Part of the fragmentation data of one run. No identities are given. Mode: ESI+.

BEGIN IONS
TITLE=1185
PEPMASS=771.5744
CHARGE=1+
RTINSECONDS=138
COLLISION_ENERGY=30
59.0612 22
92.1052 8
264.2684 18
297.1382 9
301.1390 14
398.7820 8
413.2663 100
720.7358 9
749.0578 8
752.3345 10
END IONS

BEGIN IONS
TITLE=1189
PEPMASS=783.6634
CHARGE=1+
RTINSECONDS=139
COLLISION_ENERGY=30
59.0613 100
92.1017 2
286.9411 1
371.9208 1
393.2993 2
472.8757 1
553.9334 1
754.5326 1
END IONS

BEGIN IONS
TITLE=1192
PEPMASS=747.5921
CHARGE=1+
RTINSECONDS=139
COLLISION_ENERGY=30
59.0615 6
83.0660 5
92.1015 7
184.0731 10
370.2490 5
440.2037 5
491.9935 5
517.1338 5
693.8635 5
747.5942 100
END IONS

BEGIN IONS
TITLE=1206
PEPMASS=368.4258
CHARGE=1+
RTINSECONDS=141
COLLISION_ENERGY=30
60.0816 4
71.0862 4
77.0879 3
84.8777 3
92.1053 6
104.9170 4
163.9401 4
285.2776 7
368.4254 100
END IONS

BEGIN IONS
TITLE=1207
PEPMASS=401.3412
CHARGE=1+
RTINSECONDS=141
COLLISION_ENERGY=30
52.8942 14
59.0614 100
267.1667 20
383.3263 22
401.3405 77
END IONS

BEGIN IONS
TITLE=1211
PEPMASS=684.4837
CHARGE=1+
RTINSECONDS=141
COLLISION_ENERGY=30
53.0604 1
59.0612 2
88.1128 100
92.1031 4
101.0377 1
122.9855 1
150.8651 1
290.3305 1
END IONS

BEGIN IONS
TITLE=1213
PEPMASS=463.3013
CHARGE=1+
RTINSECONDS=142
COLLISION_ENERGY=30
59.0614 100
73.0815 13
74.0695 12
92.1024 43
104.9928 33
106.0130 14
122.0086 15
263.2735 15
301.1208 17
410.8517 15
END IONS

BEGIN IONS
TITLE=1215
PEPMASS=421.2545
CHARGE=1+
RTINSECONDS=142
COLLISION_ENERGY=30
59.0614 100
92.1043 40
210.0750 12
217.7607 12
278.9533 13
313.2006 14
END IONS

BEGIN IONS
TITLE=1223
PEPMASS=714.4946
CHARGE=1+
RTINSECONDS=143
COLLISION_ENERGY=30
58.0661 3
86.0970 5
92.1044 7
106.0203 3
113.9304 3
117.1025 4
118.1230 100
142.9856 3
211.9522 3
567.5185 3
END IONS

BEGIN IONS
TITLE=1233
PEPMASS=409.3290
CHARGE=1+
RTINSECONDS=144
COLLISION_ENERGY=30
86.9567 8
92.1036 12
122.8654 9
394.8414 9
399.4019 10
409.3283 100
END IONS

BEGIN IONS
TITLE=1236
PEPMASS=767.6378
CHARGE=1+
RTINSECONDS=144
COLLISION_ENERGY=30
85.1027 39
92.1032 75
238.0877 38
242.9395 34
381.2979 100
382.7298 33
399.7758 31
409.3288 84
561.6451 38
END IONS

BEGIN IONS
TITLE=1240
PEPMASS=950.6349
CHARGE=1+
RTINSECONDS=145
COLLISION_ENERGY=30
69.9817 69
85.0731 73
103.9473 73
106.9128 82
205.9859 87
223.0135 100
296.0428 95
463.4679 97
496.0731 92
919.5273 94
END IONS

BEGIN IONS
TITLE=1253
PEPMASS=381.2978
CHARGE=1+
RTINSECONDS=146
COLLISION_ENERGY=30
59.0612 6
70.9743 2
92.1025 4
214.8383 3
246.9670 3
381.2974 100
END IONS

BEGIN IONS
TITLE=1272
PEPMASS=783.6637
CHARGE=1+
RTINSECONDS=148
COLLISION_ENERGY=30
59.0613 100
64.9136 9
92.1001 28
92.1061 22
235.8615 10
706.4113 11
END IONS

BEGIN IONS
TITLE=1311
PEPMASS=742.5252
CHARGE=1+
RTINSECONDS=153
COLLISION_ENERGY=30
58.0661 2
76.0765 4
86.0972 4
92.1015 5
101.1205 2
118.0865 3
118.1231 100
184.0731 5
339.6993 2
489.4092 2
END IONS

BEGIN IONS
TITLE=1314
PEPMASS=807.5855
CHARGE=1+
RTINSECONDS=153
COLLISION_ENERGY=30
59.0613 100
92.1009 16
92.1063 14
184.0736 11
217.2642 7
355.2674 7
356.8901 7
END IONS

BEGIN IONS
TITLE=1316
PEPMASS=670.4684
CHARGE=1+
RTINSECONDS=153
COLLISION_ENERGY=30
59.0613 70
74.0972 72
82.0071 31
91.0548 100
104.8823 31
319.1059 34
355.9991 33
367.0430 44
384.8258 32
562.4481 40
END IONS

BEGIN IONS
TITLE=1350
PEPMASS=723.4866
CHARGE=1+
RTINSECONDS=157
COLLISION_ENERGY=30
59.0613 100
72.8969 6
184.0739 22
404.9190 7
END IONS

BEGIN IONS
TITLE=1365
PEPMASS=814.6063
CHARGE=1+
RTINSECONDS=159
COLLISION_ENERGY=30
57.0709 1
81.0707 1
86.0971 6
92.1050 2
95.0862 1
125.0002 1
184.0736 100
629.5473 3
END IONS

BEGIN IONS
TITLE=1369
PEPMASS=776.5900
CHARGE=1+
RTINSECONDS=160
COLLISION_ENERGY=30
71.0866 2
81.0707 2
83.0864 3
86.0972 7
92.1002 4
92.1061 3
95.0865 2
125.0004 3
184.0736 100
591.5330 9
END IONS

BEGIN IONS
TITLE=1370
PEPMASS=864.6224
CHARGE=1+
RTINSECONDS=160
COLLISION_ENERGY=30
86.0972 9
92.1033 12
184.0735 100
264.2692 5
265.2719 4
322.7812 3
498.0862 3
695.2913 3
END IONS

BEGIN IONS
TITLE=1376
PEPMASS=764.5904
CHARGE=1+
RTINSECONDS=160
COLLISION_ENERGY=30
86.0971 5
92.1021 1
125.0001 2
184.0735 100
706.5327 2
END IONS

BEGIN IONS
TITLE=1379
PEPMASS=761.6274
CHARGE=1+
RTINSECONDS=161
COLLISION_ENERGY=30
86.0971 3
92.0993 6
92.1055 10
150.9188 3
184.0734 100
346.7531 3
583.8793 3
END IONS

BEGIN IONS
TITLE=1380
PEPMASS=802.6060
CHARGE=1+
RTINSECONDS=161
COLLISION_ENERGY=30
86.0971 5
92.1046 7
184.0735 100
219.1749 5
220.1772 3
237.9016 2
443.5359 2
557.8489 2
END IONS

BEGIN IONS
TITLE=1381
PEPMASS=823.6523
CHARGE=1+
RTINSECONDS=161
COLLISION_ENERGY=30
86.0972 6
92.1009 2
100.9537 2
138.0965 2
184.0736 100
249.2953 2
309.8991 2
316.3952 2
402.6655 2
706.5372 3
END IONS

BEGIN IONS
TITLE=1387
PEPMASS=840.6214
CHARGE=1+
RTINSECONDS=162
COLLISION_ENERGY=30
81.0706 2
86.0971 5
91.0547 2
92.1011 4
95.0862 4
104.1069 1
109.1019 1
125.0001 2
184.0735 100
655.5644 9
END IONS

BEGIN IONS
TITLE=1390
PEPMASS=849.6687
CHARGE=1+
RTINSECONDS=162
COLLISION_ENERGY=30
60.0817 1
86.0971 4
92.1028 11
184.0734 100
447.3243 2
732.5464 3
END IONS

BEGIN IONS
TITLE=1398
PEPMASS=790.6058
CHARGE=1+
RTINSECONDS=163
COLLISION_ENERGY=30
71.0864 1
81.0707 1
83.0862 1
86.0972 6
92.1015 2
95.0862 2
125.0002 2
184.0735 100
605.5513 5
732.5541 2
END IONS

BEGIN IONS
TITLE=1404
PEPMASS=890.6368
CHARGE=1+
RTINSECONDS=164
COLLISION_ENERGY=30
71.0367 1
86.0970 6
92.1035 6
125.0003 3
184.0735 100
185.0767 2
519.0293 1
579.4498 1
643.7342 1
646.4015 1
END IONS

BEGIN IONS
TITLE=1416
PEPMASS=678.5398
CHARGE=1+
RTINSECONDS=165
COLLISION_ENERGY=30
86.0970 12
115.0565 7
153.1775 8
184.0735 100
END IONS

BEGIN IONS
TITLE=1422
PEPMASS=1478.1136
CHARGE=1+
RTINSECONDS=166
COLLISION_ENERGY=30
125.0003 7
184.0735 100
185.0774 3
201.0621 3
290.8149 3
313.2193 3
544.6949 3
864.4152 3
1083.1257 3
END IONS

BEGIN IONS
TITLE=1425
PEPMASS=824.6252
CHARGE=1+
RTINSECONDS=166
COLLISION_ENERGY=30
84.9031 6
89.1173 6
92.1025 7
144.8743 7
159.9883 7
177.0195 6
184.0735 100
185.0777 9
290.8676 8
350.6861 8
END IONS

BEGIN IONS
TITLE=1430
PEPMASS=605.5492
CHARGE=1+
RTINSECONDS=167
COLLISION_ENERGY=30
57.0708 62
69.0705 44
71.0862 36
81.0707 41
83.0862 43
92.1054 100
95.0861 62
97.1019 48
109.1021 59
605.5477 84
END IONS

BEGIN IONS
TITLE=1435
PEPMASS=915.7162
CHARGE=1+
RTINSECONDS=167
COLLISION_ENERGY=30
86.0972 8
89.0272 5
92.1050 13
135.0594 6
184.0737 100
306.1649 7
END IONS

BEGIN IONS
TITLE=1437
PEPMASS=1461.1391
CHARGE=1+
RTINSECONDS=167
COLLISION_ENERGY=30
184.0733 100
216.8147 19
321.7334 15
381.1312 17
829.8019 21
END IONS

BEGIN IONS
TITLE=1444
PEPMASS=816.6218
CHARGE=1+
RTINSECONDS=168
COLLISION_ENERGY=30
60.0817 1
86.0971 8
92.1022 2
125.0002 2
184.0735 100
631.5598 2
758.5648 1
END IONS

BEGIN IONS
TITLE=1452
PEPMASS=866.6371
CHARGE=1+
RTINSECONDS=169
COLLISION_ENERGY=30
60.0912 3
86.0973 5
92.1006 4
92.1065 5
184.0735 100
223.0510 3
259.8729 3
576.1057 3
END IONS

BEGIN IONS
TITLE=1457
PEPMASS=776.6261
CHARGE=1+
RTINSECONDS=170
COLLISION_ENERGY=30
86.0972 10
92.0998 8
92.1056 8
184.0734 100
248.2766 5
297.7708 4
498.8747 4
END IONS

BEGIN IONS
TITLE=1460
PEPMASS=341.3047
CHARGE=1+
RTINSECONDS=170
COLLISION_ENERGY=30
52.8988 35
53.0613 27
57.0347 40
70.9112 36
71.0864 51
81.0707 40
341.3047 100
END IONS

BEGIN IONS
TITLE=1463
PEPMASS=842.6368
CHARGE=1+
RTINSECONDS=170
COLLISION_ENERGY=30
86.0972 11
92.1038 18
184.0735 100
192.1223 4
218.0197 4
240.8758 5
348.8426 5
406.4615 5
523.2916 5
563.0826 4
END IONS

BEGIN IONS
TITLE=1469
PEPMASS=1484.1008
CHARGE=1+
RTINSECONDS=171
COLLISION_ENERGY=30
125.0000 5
153.8039 3
184.0736 100
282.9039 3
338.9532 3
433.3167 3
838.6129 3
1198.4146 3
END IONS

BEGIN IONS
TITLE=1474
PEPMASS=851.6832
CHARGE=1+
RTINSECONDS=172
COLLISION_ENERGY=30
92.1040 23
96.9056 9
101.0886 11
113.1116 11
176.1527 11
184.0734 100
193.1026 9
END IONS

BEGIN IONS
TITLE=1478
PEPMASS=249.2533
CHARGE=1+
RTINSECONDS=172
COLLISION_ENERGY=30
70.0515 3
92.1039 10
118.1230 42
132.1386 100
END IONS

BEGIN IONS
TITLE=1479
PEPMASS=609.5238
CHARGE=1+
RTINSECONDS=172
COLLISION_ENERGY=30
92.1008 71
95.0864 100
130.8580 79
130.9509 73
150.8633 77
289.8104 81
381.1732 69
389.3112 75
438.7318 75
472.0591 80
END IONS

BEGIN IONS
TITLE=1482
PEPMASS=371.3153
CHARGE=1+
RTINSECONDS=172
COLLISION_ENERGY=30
63.9356 27
71.0864 39
76.9110 29
91.0579 32
101.0602 78
111.0442 46
129.0548 100
147.0654 37
END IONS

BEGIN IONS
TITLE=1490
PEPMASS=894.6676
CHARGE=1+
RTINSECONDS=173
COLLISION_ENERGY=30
82.0362 4
86.0973 7
92.1026 17
103.9319 4
184.0735 100
219.0170 4
385.4308 4
539.2748 5
710.6639 5
748.7561 6
END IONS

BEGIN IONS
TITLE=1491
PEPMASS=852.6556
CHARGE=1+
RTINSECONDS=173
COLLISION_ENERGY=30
92.1042 35
153.0631 5
173.0365 5
184.0735 100
216.1271 5
781.3279 5
END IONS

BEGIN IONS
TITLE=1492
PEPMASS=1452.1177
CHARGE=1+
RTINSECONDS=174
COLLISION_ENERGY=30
184.0732 100
240.1074 13
403.9530 12
691.0131 11
END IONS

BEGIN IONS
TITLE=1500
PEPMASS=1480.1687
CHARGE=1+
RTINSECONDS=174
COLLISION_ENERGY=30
124.9999 4
143.0040 2
184.0734 100
185.0775 5
224.7450 2
277.7874 2
797.9910 3
END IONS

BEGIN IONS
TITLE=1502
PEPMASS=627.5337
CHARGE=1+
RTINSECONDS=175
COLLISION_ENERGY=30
67.0551 45
69.0708 41
71.0864 53
81.0708 57
92.1002 76
92.1061 68
95.0861 100
105.0701 62
133.1022 41
341.3051 66
END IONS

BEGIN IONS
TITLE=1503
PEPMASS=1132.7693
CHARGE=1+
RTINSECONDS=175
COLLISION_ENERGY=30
92.1042 16
194.0146 15
262.2532 100
264.2707 32
272.7178 17
715.8302 18
797.4003 18
END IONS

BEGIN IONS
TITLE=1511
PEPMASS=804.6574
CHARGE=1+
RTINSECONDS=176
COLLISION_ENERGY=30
60.0816 1
86.0970 6
92.1023 4
104.1075 2
125.0001 1
184.0735 100
527.3991 1
746.6000 2
END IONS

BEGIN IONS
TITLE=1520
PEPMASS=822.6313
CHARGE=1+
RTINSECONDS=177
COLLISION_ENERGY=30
60.0816 2
86.0972 8
92.1038 2
104.1075 1
125.0003 4
184.0735 100
185.0770 5
186.0778 2
END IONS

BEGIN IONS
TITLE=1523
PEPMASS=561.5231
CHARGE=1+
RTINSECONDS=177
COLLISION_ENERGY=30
67.0550 40
69.0344 42
78.0154 37
92.0993 82
92.1056 100
95.0858 44
304.2079 40
336.0998 35
397.1796 44
525.3260 42
END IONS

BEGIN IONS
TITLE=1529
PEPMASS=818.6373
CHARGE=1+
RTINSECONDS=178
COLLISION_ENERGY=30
60.0817 1
86.0971 8
125.0000 3
184.0735 100
760.5861 2
END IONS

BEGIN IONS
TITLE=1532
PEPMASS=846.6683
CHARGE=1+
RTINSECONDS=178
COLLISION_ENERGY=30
60.0816 1
86.0971 6
92.1039 1
125.0000 3
184.0735 100
185.0768 1
661.6064 1
788.6063 2
END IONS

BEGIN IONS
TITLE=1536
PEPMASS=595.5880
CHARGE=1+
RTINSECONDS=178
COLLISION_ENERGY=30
59.0613 100
70.1758 2
92.6844 3
105.3261 2
151.1266 3
END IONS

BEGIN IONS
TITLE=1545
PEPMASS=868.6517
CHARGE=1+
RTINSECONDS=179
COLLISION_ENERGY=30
92.1022 26
184.0736 100
225.2668 5
465.7481 5
END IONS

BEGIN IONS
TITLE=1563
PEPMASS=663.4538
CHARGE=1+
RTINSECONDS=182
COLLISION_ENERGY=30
55.0299 5
57.0709 8
92.1044 2
327.0752 5
383.1410 22
439.2040 53
495.2665 100
551.3293 43
607.3914 12
663.4526 2
END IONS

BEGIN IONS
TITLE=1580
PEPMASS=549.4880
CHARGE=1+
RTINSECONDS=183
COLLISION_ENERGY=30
57.0708 49
59.0613 100
67.0552 52
69.0708 68
81.0704 75
83.0862 77
92.1053 97
95.0861 88
109.1017 54
549.4846 54
END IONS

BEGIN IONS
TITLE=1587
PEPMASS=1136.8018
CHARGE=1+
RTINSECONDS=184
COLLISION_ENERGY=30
92.1028 6
252.2687 10
264.2688 100
265.2702 2
282.2790 11
368.3890 4
614.6206 3
632.6349 12
748.6655 2
1088.5474 2
END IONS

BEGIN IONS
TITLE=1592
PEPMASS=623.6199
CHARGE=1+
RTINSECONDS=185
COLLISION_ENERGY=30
59.0613 100
133.4285 1
END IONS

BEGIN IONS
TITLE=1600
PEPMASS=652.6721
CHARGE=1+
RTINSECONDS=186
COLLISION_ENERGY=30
59.0614 4
64.3688 4
71.5598 4
88.1128 100
92.1017 10
94.7164 4
115.2579 4
120.7479 4
173.7055 4
183.6486 4
END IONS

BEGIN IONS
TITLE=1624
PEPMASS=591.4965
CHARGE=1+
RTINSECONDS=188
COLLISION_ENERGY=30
59.0613 61
83.0864 32
92.1007 100
591.4935 64
END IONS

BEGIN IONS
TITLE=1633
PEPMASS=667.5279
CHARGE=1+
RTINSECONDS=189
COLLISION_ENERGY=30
59.0613 55
92.1013 65
92.1060 44
93.9272 31
102.1283 62
103.1313 41
137.8624 33
311.2396 44
667.5245 100
END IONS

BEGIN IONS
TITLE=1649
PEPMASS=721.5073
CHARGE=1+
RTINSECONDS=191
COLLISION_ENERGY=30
59.0613 100
81.0708 3
86.0971 5
88.1129 2
92.1041 9
184.0736 57
185.0771 6
438.9235 3
473.0880 3
580.5395 3
END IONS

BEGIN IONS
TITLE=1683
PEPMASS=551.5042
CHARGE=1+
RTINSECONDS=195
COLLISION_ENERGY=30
57.0708 100
71.0863 94
81.0707 31
83.0864 54
85.1020 62
92.1052 41
95.0862 72
97.1019 43
109.1016 49
551.5005 65
END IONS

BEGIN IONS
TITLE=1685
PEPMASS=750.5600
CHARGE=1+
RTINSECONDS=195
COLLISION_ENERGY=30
81.0711 1
88.1128 100
92.1021 4
116.1146 1
125.0001 2
184.0735 12
185.0767 2
385.8589 2
449.3589 2
501.9020 1
END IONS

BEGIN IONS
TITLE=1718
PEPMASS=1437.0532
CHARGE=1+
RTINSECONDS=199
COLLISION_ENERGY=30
133.9355 21
140.1567 19
201.0838 23
223.0586 22
563.5084 30
577.5194 100
591.5314 81
1168.6864 28
END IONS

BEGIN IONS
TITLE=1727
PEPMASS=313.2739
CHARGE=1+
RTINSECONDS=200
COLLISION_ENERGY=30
57.0344 27
57.0709 78
69.0707 19
71.0863 60
81.0706 23
83.0864 31
85.1019 38
95.0863 39
109.1017 24
313.2736 100
END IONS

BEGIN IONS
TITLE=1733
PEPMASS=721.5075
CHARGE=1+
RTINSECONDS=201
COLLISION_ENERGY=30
59.0614 100
92.1013 26
92.1065 10
92.9661 9
169.2080 10
184.0737 47
209.0646 9
274.9775 9
310.3483 10
383.3267 11
END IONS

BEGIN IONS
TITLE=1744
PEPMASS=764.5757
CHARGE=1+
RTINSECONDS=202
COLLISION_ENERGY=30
60.0818 5
78.9796 3
88.1128 4
92.1027 13
102.1284 100
120.1041 4
184.0744 20
185.0764 7
286.2260 4
407.0914 4
END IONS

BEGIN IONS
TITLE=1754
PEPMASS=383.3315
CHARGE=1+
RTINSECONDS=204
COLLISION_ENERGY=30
53.9206 10
81.0705 23
92.0998 12
92.1051 24
95.0858 11
109.1014 11
148.0410 11
256.2118 12
298.7297 12
383.3306 100
END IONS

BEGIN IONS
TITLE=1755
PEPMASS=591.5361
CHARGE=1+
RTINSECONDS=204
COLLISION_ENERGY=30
57.0709 64
59.0614 87
69.0708 78
71.0864 65
81.0707 68
83.0863 83
92.1003 96
92.1060 95
95.0864 100
591.5290 70
END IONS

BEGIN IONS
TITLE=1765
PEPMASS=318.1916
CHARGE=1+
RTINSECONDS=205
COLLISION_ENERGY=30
50.9502 28
62.0827 39
92.1054 74
97.0653 56
99.0446 100
109.1173 40
132.9313 36
END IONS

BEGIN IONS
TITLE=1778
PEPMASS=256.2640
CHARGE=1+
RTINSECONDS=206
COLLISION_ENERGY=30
82.0719 14
92.1006 17
92.1056 22
121.8529 12
256.2633 100
END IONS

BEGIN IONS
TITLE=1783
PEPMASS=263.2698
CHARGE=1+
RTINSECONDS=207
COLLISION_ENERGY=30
72.0812 1
86.0970 3
95.0860 1
118.1233 2
123.1172 1
130.9805 1
132.1385 100
146.1540 8
198.0060 1
END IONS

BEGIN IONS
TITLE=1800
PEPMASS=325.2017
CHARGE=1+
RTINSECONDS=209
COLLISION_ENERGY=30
60.9920 52
92.1048 84
105.9218 60
123.0810 100
305.2354 72
END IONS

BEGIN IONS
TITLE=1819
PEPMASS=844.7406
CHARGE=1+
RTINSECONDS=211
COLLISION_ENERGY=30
58.9837 22
89.9688 25
92.1019 100
95.0865 26
184.0743 48
435.3258 26
575.5027 28
719.8132 30
END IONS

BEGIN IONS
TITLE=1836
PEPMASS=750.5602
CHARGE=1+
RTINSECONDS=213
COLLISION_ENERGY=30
65.9840 3
88.1128 100
92.1023 7
102.1283 4
183.0093 5
197.2058 4
210.8029 4
495.0285 4
END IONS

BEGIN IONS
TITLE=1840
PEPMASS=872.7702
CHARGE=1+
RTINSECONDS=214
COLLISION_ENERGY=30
67.0554 53
71.0862 58
81.0707 98
83.0863 97
92.1048 97
95.0862 100
109.1019 69
184.0736 74
573.4886 57
575.5058 79
END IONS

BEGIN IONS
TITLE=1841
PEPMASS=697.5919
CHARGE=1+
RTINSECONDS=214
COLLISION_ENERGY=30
69.0707 47
81.0708 100
95.0864 74
107.0864 40
109.1019 80
161.1336 59
223.8015 38
229.9555 37
518.5921 42
697.5900 75
END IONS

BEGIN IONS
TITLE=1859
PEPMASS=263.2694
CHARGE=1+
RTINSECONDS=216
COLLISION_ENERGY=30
72.0814 1
86.0971 4
90.0922 2
92.1003 3
92.1065 2
118.1229 2
132.1385 100
146.1539 8
END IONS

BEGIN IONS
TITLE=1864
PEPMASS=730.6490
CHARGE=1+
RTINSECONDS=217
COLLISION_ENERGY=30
88.1128 46
95.0860 31
97.1017 36
100.0329 31
184.0737 100
242.2758 33
313.2917 36
369.3529 44
383.3689 39
714.5986 36
END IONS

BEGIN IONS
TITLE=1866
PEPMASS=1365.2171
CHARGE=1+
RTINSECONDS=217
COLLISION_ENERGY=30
148.8741 54
199.1771 54
281.9547 49
369.3503 100
426.8696 53
733.3129 59
788.2950 67
791.5621 58
866.2916 52
END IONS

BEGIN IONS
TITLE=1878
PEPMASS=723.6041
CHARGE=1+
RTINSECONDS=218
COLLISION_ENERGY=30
59.0614 45
202.7838 37
283.0460 39
352.3459 35
355.2605 51
439.2013 49
495.2669 100
551.3309 63
604.6474 41
723.5975 61
END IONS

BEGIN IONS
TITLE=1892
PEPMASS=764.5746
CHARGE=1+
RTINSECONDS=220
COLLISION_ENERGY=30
60.0817 5
88.1129 4
92.1052 8
102.1283 100
110.9611 4
154.0687 4
184.0733 7
592.0734 5
718.5483 5
721.5896 5
END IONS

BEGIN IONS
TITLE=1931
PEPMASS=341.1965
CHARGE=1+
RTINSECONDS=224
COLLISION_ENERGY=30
58.9681 56
69.0708 58
71.0863 59
83.0863 100
97.0652 99
111.0809 70
137.0959 91
173.0963 86
205.1156 63
END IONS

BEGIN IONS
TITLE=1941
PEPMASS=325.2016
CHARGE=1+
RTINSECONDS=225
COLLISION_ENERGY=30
92.1052 42
111.1178 38
123.0807 100
169.0863 53
END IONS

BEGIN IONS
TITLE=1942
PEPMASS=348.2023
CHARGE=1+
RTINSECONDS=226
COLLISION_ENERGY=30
92.1020 52
137.0191 34
169.0865 100
188.8163 40
END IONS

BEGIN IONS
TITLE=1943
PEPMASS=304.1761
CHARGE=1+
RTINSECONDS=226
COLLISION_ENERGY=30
60.0801 62
92.1052 100
111.9937 68
122.8371 71
276.9312 71
291.9176 70
END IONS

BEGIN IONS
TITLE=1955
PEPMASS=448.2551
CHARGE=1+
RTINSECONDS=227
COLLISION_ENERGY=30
59.0614 17
88.1127 100
97.0655 27
209.1183 34
END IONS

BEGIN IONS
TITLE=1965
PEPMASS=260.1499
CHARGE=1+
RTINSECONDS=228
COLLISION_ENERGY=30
92.1028 100
97.0655 56
110.9759 48
145.9502 50
229.8320 65
END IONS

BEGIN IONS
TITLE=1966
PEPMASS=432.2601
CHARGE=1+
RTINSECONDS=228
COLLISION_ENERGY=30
56.0010 27
74.9409 33
88.1128 100
92.1033 43
97.0652 39
125.0605 34
283.0446 41
317.8359 37
END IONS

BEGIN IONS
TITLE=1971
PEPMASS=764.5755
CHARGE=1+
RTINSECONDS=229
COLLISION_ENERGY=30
92.1033 14
102.1283 100
184.0734 6
203.0398 6
259.7102 6
269.7292 7
END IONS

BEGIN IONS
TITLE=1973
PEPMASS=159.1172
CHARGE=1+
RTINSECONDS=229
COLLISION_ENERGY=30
74.0609 8
79.0551 10
92.1008 15
92.1061 7
98.9849 22
99.0446 26
99.0811 11
118.1237 12
144.0935 11
159.1172 100
END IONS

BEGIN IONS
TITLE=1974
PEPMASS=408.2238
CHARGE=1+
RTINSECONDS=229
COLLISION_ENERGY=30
53.0275 91
76.0542 93
123.1050 100
123.8478 88
327.2323 98
END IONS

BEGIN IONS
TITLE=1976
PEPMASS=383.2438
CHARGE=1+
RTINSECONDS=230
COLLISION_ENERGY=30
81.0707 63
92.1012 100
92.1064 50
95.0859 50
123.0809 54
159.1179 42
337.2716 54
356.8410 46
END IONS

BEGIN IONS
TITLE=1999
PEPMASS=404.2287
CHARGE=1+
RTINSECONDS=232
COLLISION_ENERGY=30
58.9154 29
72.0275 27
73.0881 31
88.1128 100
106.9129 31
188.1870 32
271.9717 30
END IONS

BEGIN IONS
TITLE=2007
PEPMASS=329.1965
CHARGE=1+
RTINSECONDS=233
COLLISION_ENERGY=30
92.1007 59
98.9849 61
102.1283 100
313.1712 62
END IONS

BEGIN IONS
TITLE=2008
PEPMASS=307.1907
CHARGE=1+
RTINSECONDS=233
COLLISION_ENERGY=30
92.1001 34
92.1049 100
125.0612 38
173.1243 34
END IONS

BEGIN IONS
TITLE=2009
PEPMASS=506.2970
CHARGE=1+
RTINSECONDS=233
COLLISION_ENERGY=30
88.1128 100
116.8902 27
188.0014 27
332.9078 25
403.8367 37
503.6545 30
END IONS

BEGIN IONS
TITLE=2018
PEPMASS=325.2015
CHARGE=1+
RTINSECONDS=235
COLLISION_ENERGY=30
71.0804 46
92.1032 100
94.0533 59
95.0868 78
97.0656 79
109.0652 75
121.1013 77
123.0810 73
133.8547 58
169.0862 75
END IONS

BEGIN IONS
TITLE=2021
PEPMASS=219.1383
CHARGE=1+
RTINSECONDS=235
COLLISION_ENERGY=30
84.9716 46
113.0606 41
159.1166 45
177.0908 60
219.1374 100
END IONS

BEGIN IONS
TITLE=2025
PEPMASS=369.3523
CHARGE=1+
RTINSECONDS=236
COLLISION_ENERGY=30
57.0709 31
83.0859 32
92.1009 38
92.1058 32
95.0861 40
109.1017 64
121.1015 54
147.1167 71
161.1331 41
369.3503 100
END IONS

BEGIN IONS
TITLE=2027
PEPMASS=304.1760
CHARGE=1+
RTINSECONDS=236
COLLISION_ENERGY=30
54.5468 69
57.4205 66
61.4118 85
92.1023 100
105.5234 81
127.0760 100
138.5438 67
143.2521 69
152.7116 66
301.5799 76
END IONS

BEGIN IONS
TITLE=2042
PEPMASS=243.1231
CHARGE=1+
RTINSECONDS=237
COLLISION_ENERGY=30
67.0855 26
92.1040 91
97.0653 100
113.0604 31
115.0756 59
END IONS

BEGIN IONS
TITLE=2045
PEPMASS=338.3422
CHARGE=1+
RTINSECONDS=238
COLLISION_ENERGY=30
69.0707 93
71.0864 41
83.0863 67
92.1011 94
92.1070 68
95.0863 58
97.1017 92
111.1178 46
135.1174 65
338.3416 100
END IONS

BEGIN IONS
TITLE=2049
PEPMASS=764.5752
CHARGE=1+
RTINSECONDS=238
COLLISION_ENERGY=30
67.9743 4
102.1283 100
184.0743 6
220.9109 6
643.3748 6
726.6757 6
END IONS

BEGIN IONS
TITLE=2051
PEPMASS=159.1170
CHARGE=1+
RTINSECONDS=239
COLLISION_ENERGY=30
80.8923 10
92.1031 27
95.0496 11
98.9848 21
99.0446 29
118.1234 21
144.0939 24
159.1170 100
END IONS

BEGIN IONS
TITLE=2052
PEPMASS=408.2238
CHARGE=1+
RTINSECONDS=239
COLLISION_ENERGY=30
62.9125 80
63.8912 92
64.9030 73
88.1130 96
92.1014 100
92.1061 94
163.8586 87
300.1260 97
END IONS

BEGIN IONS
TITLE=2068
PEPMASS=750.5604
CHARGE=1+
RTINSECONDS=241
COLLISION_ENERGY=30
88.1128 100
92.1010 5
138.9414 7
159.8946 5
186.0999 5
226.0694 5
263.1161 5
482.0188 6
532.6345 5
632.2712 6
END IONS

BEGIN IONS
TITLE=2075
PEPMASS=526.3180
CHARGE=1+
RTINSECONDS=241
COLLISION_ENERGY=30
83.0861 34
88.1127 100
89.0603 38
92.0999 33
92.1048 48
135.0806 66
209.1167 52
436.0397 37
END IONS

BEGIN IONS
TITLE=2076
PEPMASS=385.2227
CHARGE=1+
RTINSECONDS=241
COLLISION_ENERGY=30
123.0814 100
133.0043 51
151.0152 58
283.0243 80
END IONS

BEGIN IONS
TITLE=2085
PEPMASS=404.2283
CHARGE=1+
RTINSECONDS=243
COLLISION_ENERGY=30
78.0189 56
88.1125 81
92.1028 100
349.0480 50
357.1838 50
END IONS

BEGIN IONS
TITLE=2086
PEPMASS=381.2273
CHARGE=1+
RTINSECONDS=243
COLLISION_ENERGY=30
55.9766 52
60.0562 46
66.9088 45
68.0797 48
92.1005 85
92.1056 100
96.8903 50
113.0604 56
121.1019 56
379.3032 56
END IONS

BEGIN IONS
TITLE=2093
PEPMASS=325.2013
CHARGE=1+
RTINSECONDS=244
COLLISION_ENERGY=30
55.9978 52
77.0285 63
92.1019 100
95.0860 94
109.1013 71
123.0810 67
135.1695 65
240.0425 65
261.8351 71
END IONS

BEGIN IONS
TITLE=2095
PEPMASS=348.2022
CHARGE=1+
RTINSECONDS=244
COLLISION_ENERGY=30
50.6615 30
61.2855 34
92.1058 41
106.4345 37
169.0862 100
307.0793 49
END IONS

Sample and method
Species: Homo sapiens
MS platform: Thermo Q Exactive Orbitrap
Strain: A375
Extract: methanol
Material: melanoma cells
Method: positive ion mode, C18 reversed phase
Sample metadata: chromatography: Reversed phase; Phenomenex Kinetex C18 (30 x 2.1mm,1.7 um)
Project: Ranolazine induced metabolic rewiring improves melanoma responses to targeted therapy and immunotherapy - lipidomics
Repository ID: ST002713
